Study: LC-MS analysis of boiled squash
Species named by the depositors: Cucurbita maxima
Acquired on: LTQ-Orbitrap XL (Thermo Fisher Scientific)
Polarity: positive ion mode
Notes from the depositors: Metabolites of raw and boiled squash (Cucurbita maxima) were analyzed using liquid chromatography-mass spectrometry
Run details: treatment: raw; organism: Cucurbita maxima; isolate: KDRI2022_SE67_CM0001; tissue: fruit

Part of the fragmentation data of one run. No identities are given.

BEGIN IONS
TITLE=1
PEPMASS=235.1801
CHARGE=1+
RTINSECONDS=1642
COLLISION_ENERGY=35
86.0601 100
87.0246 5
END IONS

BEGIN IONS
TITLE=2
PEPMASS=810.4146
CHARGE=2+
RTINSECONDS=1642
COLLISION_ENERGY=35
736.6325 100
679.7875 33
680.5099 30
1164.5231 21
788.1205 17
1165.5388 13
1221.5771 10
737.4885 10
665.8522 9
666.5916 9
END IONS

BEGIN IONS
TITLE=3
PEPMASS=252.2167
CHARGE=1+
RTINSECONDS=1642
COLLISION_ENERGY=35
207.1866 100
234.1141 5
211.1038 4
END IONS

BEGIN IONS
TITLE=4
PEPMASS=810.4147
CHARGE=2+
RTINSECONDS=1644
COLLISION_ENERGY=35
736.3771 100
737.0792 80
679.8895 51
680.5835 43
1164.5304 29
722.6310 21
666.1323 21
788.2261 21
1165.5374 16
1221.5232 15
END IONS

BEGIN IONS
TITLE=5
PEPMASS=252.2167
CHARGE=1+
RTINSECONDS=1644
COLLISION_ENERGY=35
207.0866 100
224.1601 7
234.2738 6
211.1590 5
237.1197 3
158.0903 2
END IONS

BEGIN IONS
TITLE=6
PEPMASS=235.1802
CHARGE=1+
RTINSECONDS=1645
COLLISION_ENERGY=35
86.0237 100
87.0732 6
END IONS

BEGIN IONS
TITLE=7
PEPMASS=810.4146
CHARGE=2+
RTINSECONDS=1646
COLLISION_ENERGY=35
736.5651 100
679.7999 29
680.5421 29
1164.5186 21
788.0853 13
737.5098 12
1165.5413 11
722.3235 9
1221.4851 9
793.3892 8
END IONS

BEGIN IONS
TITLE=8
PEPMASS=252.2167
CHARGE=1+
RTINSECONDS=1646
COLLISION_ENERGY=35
207.0653 100
224.2560 17
234.0322 11
211.0875 6
158.1204 6
237.1866 6
236.1324 4
219.1406 3
228.9510 2
157.0696 2
END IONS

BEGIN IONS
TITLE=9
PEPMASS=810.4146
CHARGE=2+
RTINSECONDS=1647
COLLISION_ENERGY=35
736.4323 100
737.1162 60
679.7567 48
680.5555 42
1164.4731 26
788.1236 25
722.5906 18
1165.5378 16
1221.5283 13
666.5374 12
END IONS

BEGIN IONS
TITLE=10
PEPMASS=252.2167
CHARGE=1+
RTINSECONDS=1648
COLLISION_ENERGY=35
207.1527 100
224.1199 9
234.2532 7
158.0653 6
228.9474 5
211.0602 4
237.2249 4
107.0118 2
END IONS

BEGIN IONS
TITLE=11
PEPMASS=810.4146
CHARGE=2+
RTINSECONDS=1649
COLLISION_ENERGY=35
736.7133 100
679.8321 30
680.5700 22
1164.4630 17
666.1198 15
722.5936 12
1165.4928 11
788.5481 11
787.7894 8
1065.4435 8
END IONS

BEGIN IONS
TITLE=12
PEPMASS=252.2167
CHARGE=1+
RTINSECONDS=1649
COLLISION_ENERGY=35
211.0414 100
224.1921 77
237.2555 63
158.1583 55
157.2001 42
228.7387 30
210.1730 28
202.1455 27
131.0664 26
136.1273 21
END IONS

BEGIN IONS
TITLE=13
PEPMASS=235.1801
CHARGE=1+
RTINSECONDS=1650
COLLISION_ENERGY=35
86.0536 100
87.1286 5
END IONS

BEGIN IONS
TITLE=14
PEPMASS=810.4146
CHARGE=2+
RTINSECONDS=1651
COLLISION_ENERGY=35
736.4499 100
680.0280 71
737.0732 58
1164.4680 28
722.5862 21
1165.5044 16
665.8705 15
1221.4868 14
788.6214 14
787.9026 13
END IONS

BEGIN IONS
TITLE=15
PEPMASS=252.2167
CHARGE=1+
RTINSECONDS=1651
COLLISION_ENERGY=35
207.0365 100
224.0311 6
236.7800 6
234.1127 6
211.0556 4
151.1053 3
216.0724 2
134.1433 2
158.1102 2
END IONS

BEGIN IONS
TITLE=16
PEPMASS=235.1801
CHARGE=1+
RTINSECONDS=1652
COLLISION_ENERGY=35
86.0673 100
87.1235 5
END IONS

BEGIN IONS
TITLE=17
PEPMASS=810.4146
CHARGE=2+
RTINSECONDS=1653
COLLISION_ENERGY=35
736.6015 100
680.0964 50
1164.5686 21
722.7006 14
737.4772 12
1165.5684 11
1065.4348 9
665.8922 9
787.9123 9
666.5573 8
END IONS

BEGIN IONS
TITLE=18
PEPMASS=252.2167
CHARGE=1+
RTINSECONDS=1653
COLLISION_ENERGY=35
207.0808 100
210.9534 9
234.1912 7
224.2595 6
237.2483 3
158.0551 3
END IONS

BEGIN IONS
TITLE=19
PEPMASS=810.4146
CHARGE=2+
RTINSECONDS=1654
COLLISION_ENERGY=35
736.6098 100
679.7807 33
680.3961 24
1164.5198 21
722.6066 14
737.5370 12
1165.4962 11
787.9091 11
1221.5769 10
681.0541 9
END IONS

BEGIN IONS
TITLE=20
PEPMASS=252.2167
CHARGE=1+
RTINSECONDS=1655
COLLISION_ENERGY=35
207.0368 100
234.0082 9
211.0010 8
243.7775 3
223.9288 3
207.9863 2
END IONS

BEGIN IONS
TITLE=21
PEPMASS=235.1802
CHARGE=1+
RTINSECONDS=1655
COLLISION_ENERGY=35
86.0288 100
87.0480 5
END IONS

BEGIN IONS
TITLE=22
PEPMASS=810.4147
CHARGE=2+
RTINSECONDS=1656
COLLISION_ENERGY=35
736.5976 100
679.8057 32
680.5577 26
1164.4819 20
737.5057 12
666.2329 12
722.6552 11
1165.5293 10
1221.5485 10
787.7983 8
END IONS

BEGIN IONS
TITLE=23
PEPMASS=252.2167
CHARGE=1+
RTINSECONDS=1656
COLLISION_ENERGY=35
207.1755 100
234.0449 11
211.0560 7
228.9416 3
210.0885 3
224.1471 2
END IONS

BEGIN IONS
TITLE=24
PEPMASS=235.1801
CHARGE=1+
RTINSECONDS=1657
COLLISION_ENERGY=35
86.0576 100
87.0953 5
END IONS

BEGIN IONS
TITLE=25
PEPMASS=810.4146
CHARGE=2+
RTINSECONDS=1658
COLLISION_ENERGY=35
736.3907 100
680.0590 82
737.0518 73
1164.5254 31
722.5927 24
788.1458 21
1165.5773 17
665.8233 16
1221.5552 15
1065.4503 15
END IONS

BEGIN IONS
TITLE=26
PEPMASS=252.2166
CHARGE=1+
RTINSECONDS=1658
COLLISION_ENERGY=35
207.1202 100
210.9992 5
234.0578 5
221.9240 3
151.1784 2
130.8940 2
END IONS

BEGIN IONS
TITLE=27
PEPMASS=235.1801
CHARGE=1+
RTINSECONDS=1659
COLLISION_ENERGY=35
86.0608 100
87.1170 6
END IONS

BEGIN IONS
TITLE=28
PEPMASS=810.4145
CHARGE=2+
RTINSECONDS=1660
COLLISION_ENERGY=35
736.5842 100
679.7847 33
680.5286 31
1164.4893 21
788.0957 18
737.5320 14
1165.5193 13
1065.4684 9
1221.4807 9
665.8350 8
END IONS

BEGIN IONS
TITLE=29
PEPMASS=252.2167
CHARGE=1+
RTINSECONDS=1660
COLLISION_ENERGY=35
207.0678 100
234.1841 11
211.0865 9
236.1632 4
END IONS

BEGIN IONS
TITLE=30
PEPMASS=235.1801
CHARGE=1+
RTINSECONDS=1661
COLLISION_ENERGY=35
86.0608 100
87.0276 6
END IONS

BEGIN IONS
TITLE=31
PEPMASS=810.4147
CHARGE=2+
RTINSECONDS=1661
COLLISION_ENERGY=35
736.3943 100
680.0255 84
737.0147 76
1164.5046 34
788.1029 24
1165.5457 17
723.1018 15
1065.4269 14
681.0228 14
1221.5066 14
END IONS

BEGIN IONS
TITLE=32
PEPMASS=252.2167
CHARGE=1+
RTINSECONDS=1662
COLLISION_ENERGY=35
207.1386 100
210.8299 16
234.2912 13
154.1515 3
236.0708 3
228.8724 3
222.1451 2
END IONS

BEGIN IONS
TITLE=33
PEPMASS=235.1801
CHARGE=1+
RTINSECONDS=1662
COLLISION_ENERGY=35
86.0511 100
87.0428 5
END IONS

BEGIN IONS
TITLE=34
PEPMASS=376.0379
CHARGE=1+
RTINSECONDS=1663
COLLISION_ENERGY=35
307.9693 100
309.0037 6
END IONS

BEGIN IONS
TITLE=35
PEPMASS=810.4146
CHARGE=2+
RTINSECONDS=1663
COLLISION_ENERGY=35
736.3449 100
680.0347 85
737.0625 82
1164.5310 34
722.6380 23
788.1016 22
1165.5017 18
666.5620 16
1221.5703 14
680.9785 14
END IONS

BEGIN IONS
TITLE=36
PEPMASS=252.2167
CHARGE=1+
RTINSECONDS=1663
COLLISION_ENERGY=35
207.1167 100
233.9491 8
211.1090 6
235.0334 2
END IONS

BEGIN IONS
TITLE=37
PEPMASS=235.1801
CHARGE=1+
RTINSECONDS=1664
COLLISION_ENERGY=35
86.0001 100
87.0332 6
END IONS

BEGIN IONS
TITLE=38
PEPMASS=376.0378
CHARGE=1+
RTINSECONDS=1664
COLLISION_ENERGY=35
307.9768 100
309.0569 7
END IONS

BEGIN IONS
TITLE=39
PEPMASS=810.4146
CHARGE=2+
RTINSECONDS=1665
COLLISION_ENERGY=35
736.5541 100
679.7684 35
680.5146 28
1164.5026 21
737.4344 18
666.0485 14
788.0760 13
1165.4976 13
722.4177 9
1221.5314 8
END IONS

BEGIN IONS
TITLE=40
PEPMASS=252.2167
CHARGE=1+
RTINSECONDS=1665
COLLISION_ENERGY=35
207.0847 100
234.1442 5
210.8069 4
228.9408 3
238.7500 2
END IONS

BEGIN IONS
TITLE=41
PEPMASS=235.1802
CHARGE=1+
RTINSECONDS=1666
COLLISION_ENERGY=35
86.0236 100
87.0589 5
END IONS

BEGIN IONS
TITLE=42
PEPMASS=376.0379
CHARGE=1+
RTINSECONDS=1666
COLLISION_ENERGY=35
307.9488 100
309.0870 6
END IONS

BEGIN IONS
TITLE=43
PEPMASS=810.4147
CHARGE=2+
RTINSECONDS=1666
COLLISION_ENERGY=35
736.3563 100
680.0068 79
737.0467 72
1164.5217 29
788.1056 24
722.6249 22
1165.5405 15
1221.5149 15
665.7974 13
681.0027 11
END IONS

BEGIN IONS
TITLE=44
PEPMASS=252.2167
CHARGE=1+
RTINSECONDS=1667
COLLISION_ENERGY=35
207.0570 100
210.8789 10
234.0806 6
229.0256 4
193.1632 4
220.9546 2
END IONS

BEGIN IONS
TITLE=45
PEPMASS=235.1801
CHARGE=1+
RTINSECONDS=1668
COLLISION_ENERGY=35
86.0073 100
87.0518 5
END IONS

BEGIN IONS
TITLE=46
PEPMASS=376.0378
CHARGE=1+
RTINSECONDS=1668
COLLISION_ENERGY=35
307.9562 100
309.0702 5
END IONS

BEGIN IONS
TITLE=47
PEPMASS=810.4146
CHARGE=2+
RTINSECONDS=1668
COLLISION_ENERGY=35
736.3441 100
737.0764 77
679.7704 50
680.5165 44
1164.5220 31
722.5921 23
666.0851 20
1165.5416 17
1065.4316 16
1221.5369 13
END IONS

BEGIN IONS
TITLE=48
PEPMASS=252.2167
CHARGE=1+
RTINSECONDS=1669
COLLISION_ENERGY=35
207.0694 100
210.9349 5
234.1047 3
236.0759 2
END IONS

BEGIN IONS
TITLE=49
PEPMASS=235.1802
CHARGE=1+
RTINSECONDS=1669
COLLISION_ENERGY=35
86.0396 100
87.0593 5
END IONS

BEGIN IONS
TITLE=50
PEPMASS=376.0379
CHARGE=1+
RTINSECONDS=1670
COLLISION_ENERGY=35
307.9803 100
309.0284 8
END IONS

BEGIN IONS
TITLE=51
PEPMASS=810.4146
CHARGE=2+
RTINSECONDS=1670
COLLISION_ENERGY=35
736.6358 100
680.0219 62
1164.5269 23
788.0412 20
737.5951 15
666.0432 15
722.6046 14
681.0004 12
1065.4592 10
1165.5020 10
END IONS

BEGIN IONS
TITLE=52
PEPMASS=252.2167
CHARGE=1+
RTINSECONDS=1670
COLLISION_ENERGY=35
207.2614 100
211.0555 8
234.1889 6
228.9045 3
243.2448 3
236.1644 3
END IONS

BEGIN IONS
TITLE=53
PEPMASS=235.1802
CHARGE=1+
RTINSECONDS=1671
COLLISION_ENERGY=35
86.0699 100
87.0603 5
END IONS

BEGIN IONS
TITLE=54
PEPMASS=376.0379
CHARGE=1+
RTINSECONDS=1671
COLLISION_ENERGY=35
307.9726 100
308.9272 6
END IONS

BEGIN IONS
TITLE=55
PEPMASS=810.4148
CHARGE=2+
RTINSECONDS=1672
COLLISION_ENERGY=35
736.3677 100
680.0317 88
737.0435 76
1164.4934 30
722.6240 23
788.1223 23
1165.5566 19
681.0175 15
665.8661 14
1221.5503 13
END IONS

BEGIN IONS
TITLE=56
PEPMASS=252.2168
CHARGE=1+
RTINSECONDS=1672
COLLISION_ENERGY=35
207.2366 100
210.9981 14
234.2197 7
236.0121 5
224.0279 4
189.0183 3
202.0733 2
END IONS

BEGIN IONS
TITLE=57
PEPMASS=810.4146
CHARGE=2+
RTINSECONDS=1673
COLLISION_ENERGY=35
736.5021 100
679.8436 36
680.5103 28
1164.4894 20
737.4808 19
788.1370 15
666.1066 15
1165.4998 10
1221.5745 9
1065.4215 9
END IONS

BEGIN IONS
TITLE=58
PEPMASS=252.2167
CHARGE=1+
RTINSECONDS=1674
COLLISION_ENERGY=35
207.1313 100
211.0366 9
234.1665 7
205.8934 4
223.8292 4
228.8939 3
235.8963 2
END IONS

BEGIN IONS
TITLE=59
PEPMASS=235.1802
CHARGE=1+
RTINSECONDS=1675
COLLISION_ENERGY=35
86.0537 100
87.1425 6
END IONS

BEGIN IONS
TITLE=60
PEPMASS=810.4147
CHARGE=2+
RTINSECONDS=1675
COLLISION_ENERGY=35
736.5542 100
680.5108 31
679.7872 31
737.4579 17
1164.5381 17
1165.5099 11
788.6607 11
787.8004 10
1221.5374 10
665.8771 10
END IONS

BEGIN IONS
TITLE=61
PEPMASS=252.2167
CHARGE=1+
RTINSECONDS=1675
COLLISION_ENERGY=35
207.1565 100
210.9790 6
234.2285 6
235.2963 3
END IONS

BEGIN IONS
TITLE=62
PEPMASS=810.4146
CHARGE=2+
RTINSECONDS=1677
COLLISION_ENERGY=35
736.5881 100
679.8026 29
680.4926 28
1164.4747 20
722.6191 14
1165.4901 13
737.5528 12
665.8423 10
788.6208 9
1065.4840 9
END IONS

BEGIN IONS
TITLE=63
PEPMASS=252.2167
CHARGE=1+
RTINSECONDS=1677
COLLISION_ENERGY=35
207.2072 100
210.9263 11
234.0941 6
236.2830 5
224.1916 4
205.2358 2
188.9088 2
END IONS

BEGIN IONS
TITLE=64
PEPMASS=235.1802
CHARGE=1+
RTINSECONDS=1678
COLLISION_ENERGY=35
86.0698 100
87.0609 5
END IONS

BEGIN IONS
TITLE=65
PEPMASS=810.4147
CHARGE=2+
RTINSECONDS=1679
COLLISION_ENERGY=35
736.5483 100
680.0306 60
737.4603 20
1164.4829 20
1165.5039 13
681.0298 13
787.8364 12
788.6228 12
665.8535 10
1065.4614 10
END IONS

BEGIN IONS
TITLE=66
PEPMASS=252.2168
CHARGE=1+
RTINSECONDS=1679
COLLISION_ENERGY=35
207.0203 100
234.1790 6
210.8210 4
229.1057 4
236.0013 3
224.2566 2
END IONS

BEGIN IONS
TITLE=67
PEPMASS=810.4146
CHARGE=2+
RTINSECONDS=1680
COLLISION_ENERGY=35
736.5928 100
679.7711 37
680.5606 32
1164.4438 21
788.1003 15
737.4479 14
722.6080 13
1165.4583 13
665.8054 9
1221.5339 8
END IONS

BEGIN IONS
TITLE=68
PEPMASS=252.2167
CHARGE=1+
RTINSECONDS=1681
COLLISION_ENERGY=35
207.1535 100
211.0319 15
210.2079 8
234.0941 8
228.7964 4
224.0637 4
208.1137 4
151.1293 4
237.1592 3
196.2411 2
END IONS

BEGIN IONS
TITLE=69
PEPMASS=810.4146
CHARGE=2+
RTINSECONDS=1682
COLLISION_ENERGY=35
736.5701 100
679.8123 35
680.5968 24
1164.5428 20
788.1016 15
737.4918 15
666.0957 15
722.6234 14
1165.5363 11
1221.5095 10
END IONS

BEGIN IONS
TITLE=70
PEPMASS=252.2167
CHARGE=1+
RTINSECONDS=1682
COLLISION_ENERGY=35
207.2510 100
211.0813 11
234.1185 3
228.9942 3
224.0467 2
141.8210 2
END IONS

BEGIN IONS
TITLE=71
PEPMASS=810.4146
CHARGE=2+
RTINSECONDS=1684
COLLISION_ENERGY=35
736.6165 100
680.0845 56
1164.4563 21
788.0426 16
737.4394 16
666.0881 15
1165.5184 13
1065.4688 10
722.3911 9
723.1010 9
END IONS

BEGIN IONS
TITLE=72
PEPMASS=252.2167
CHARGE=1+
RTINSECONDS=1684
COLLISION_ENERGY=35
207.1155 100
211.0459 6
234.2514 4
196.1995 3
END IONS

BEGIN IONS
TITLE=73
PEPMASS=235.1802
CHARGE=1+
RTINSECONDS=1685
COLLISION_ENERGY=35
86.0567 100
87.1139 5
END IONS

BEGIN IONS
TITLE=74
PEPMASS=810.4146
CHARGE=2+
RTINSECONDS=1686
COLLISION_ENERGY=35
736.5771 100
679.8021 36
680.5902 28
1164.4890 21
788.0748 16
737.5449 14
722.5864 13
1165.5237 11
1221.5275 9
665.8253 8
END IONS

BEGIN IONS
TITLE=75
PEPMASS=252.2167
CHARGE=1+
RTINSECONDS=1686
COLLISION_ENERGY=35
207.1420 100
210.9506 8
234.1847 4
236.0780 3
235.2768 3
223.9399 3
END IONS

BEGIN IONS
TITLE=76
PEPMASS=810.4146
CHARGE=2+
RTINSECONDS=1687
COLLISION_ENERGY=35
736.3733 100
680.0623 82
737.0172 74
1164.5461 29
722.6501 23
788.0889 21
665.8284 16
1165.5076 16
1221.5527 14
666.6144 13
END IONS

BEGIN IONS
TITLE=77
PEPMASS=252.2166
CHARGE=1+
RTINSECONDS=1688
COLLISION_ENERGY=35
207.1321 100
210.8707 9
234.1796 7
224.0329 5
245.8360 3
86.0180 2
END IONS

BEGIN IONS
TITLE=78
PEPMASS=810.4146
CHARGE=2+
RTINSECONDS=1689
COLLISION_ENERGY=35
736.9998 100
680.0857 93
736.2666 91
1164.4590 34
788.1286 28
666.0873 26
1165.5361 18
723.0424 16
722.4028 16
1221.5172 15
END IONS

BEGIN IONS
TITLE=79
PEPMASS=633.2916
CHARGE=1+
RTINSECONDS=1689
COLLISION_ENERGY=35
601.1440 100
510.1914 6
460.2004 3
END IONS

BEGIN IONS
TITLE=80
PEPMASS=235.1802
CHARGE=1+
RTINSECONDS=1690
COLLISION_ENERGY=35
86.0426 100
87.1328 5
END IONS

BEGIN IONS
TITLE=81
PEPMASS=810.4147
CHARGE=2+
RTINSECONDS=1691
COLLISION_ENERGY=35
736.5773 100
679.8410 37
680.5191 25
1164.5115 22
737.4559 15
722.3348 12
1165.5444 12
665.9129 11
1221.5308 10
788.6143 10
END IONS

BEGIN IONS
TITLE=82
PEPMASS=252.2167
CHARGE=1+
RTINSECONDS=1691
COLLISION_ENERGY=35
207.1146 100
211.0215 9
224.1299 3
234.0679 2
END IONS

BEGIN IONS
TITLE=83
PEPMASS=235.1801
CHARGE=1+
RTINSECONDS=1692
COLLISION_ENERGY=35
86.0220 100
87.0812 5
END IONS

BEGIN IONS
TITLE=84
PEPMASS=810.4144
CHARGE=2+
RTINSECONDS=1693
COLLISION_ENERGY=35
736.5329 100
679.8188 31
680.6071 30
1164.5422 21
737.4354 17
788.0850 14
666.5296 10
665.8513 9
1165.4734 9
1221.4926 8
END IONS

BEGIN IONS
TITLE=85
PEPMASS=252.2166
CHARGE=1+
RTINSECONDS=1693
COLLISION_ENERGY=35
207.2016 100
210.7759 15
229.0107 5
234.1603 5
196.2328 3
194.2145 2
222.0196 2
END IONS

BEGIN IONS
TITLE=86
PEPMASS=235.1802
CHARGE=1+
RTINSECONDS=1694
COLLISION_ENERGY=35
86.0538 100
87.0723 5
END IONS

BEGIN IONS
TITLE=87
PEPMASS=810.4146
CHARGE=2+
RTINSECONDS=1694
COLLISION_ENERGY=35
736.5586 100
679.8756 33
680.5406 27
1164.5073 18
666.1578 15
737.4804 11
1165.5093 10
787.8589 10
1221.5598 9
1065.4460 9
END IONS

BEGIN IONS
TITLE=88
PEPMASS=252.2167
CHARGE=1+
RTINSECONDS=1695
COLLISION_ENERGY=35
207.1546 100
210.9198 5
206.0943 4
236.2591 3
228.8226 3
201.9257 3
196.1120 2
END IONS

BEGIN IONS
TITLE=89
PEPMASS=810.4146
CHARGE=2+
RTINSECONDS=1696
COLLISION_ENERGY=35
736.5508 100
679.7490 27
680.4931 26
1164.5641 17
722.5872 13
787.8558 12
737.5366 11
1165.5171 10
1065.4139 9
665.8248 9
END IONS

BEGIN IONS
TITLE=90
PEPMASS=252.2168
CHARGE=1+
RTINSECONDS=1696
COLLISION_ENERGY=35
207.2112 100
211.0563 10
234.1857 6
193.1480 3
END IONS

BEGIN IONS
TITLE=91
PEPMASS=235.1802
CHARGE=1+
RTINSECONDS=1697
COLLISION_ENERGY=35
86.0461 100
87.1256 5
END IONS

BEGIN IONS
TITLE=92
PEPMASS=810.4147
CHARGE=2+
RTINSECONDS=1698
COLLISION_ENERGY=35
736.5959 100
679.7996 34
680.5500 28
1164.5070 20
722.5924 12
737.5180 12
1165.4557 12
788.6405 9
1221.6011 9
1065.4070 9
END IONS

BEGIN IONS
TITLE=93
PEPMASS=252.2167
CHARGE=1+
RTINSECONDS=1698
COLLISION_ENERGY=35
207.1789 100
210.9662 13
233.7542 6
236.1309 4
229.0610 4
234.9575 4
193.0922 3
109.1094 2
216.1612 2
END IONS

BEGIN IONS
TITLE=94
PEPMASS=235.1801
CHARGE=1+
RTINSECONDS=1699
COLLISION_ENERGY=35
86.0651 100
87.0217 5
END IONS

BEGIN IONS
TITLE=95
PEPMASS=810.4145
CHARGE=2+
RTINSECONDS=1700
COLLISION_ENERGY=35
736.5640 100
679.7763 30
680.5049 28
1164.4030 20
722.6280 13
1165.4691 13
737.4805 12
788.6290 11
787.8580 10
666.5523 9
END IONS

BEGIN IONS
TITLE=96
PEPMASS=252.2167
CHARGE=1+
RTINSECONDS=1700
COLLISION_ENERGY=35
207.1411 100
234.0292 4
229.0556 3
196.2170 3
170.1276 2
193.1012 2
END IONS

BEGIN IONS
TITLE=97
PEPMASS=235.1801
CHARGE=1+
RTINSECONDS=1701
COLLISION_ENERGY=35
86.0662 100
87.1476 5
END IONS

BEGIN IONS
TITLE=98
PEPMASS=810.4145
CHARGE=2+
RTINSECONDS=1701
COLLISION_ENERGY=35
736.7080 100
679.7725 32
680.5213 25
1164.4768 18
788.1111 15
722.6655 13
1165.5278 8
1221.5002 8
666.5478 8
1065.4446 7
END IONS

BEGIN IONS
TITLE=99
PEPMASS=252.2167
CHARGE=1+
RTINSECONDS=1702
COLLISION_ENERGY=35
207.1612 100
210.9209 10
234.2777 7
236.2863 4
228.7498 2
END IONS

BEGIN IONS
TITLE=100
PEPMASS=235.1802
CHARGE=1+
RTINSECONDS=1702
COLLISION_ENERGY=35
86.0640 100
87.1396 5
END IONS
